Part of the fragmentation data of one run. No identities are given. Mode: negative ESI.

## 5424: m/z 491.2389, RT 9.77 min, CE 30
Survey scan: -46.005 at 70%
strong (>30%): 255.233

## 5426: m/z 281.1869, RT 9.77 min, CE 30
strong (>30%): 123.786

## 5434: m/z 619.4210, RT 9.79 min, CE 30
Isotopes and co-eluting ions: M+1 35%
strong (>30%): 619.404

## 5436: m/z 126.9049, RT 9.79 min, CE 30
strong (>30%): 126.903

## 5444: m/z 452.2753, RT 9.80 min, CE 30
strong (>30%): 281.248 282.253 284.258

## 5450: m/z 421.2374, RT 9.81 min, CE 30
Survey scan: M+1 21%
strong (>30%): 185.022

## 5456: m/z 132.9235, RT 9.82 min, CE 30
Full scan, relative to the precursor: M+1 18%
strong (>30%): 100.933

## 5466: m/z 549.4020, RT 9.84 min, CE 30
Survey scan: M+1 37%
strong (>30%): 503.395

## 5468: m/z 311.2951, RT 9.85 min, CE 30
strong (>30%): 149.097 183.013

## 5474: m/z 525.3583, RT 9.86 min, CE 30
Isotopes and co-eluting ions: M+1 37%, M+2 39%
strong (>30%): 457.372

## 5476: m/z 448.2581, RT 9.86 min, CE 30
strong (>30%): 280.236
medium (5-30%): 263.763

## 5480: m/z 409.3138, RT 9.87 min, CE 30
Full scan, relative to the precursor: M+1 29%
strong (>30%): 409.312

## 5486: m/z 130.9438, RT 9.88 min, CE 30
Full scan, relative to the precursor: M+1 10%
strong (>30%): 100.934

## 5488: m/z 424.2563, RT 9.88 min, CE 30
strong (>30%): 256.237

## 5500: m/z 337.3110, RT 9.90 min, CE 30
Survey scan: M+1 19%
strong (>30%): 337.314

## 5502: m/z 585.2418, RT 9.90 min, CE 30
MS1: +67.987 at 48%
strong (>30%): 281.248 449.267

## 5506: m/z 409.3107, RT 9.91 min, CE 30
strong (>30%): 409.312
medium (5-30%): 335.236

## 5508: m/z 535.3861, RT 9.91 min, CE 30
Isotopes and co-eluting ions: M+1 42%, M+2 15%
strong (>30%): 489.380

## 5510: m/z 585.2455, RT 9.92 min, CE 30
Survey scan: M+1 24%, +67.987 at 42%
strong (>30%): 281.248 449.267
medium (5-30%): 130.945

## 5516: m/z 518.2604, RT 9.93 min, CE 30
strong (>30%): 281.248 282.252

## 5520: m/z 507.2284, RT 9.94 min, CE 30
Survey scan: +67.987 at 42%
strong (>30%): 281.248

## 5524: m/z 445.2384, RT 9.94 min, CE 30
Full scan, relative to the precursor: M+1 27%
strong (>30%): 277.217

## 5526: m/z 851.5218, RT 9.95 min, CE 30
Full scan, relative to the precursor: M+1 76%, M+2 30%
strong (>30%): 833.519 851.522
medium (5-30%): 833.503

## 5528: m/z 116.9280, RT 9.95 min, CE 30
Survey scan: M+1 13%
strong (>30%): 100.924

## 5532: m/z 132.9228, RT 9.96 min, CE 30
strong (>30%): 100.933

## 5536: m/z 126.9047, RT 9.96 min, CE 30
strong (>30%): 126.905

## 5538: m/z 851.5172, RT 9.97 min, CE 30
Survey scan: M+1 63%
strong (>30%): 833.507 851.519

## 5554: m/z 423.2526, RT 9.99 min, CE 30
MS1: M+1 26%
strong (>30%): 255.234

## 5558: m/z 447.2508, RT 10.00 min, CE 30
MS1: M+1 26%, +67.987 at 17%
strong (>30%): 279.234

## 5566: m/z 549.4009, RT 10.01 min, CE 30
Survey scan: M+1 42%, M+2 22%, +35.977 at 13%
strong (>30%): 503.396

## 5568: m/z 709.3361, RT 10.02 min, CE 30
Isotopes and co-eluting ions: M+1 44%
strong (>30%): 193.051 349.273 517.299
medium (5-30%): 709.328

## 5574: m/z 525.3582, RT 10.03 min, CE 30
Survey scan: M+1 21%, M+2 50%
strong (>30%): 457.375

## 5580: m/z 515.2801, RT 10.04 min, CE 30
strong (>30%): 347.261
medium (5-30%): 191.057 279.234 353.087

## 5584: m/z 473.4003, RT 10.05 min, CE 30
strong (>30%): 205.159 457.254 473.398

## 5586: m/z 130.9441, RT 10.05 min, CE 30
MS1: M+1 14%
strong (>30%): 100.933

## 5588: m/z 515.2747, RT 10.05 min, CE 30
strong (>30%): 347.260
medium (5-30%): 179.037 191.055 279.234 353.087

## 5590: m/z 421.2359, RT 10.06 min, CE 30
strong (>30%): 110.985

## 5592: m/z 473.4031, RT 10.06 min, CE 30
strong (>30%): 205.161 267.120 457.255 473.405
medium (5-30%): 471.529

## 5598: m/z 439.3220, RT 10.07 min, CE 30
strong (>30%): 439.320
medium (5-30%): 117.034

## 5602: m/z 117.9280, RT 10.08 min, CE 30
strong (>30%): 100.928

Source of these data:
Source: Ipomoea batatas
Mass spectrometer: Shimadzu LCMS-9030
Extract: 80% methanol
Strain: Atacama
Method: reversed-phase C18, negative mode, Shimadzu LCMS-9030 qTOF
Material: leaves
Run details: sample source: leaves Biological Replication
Data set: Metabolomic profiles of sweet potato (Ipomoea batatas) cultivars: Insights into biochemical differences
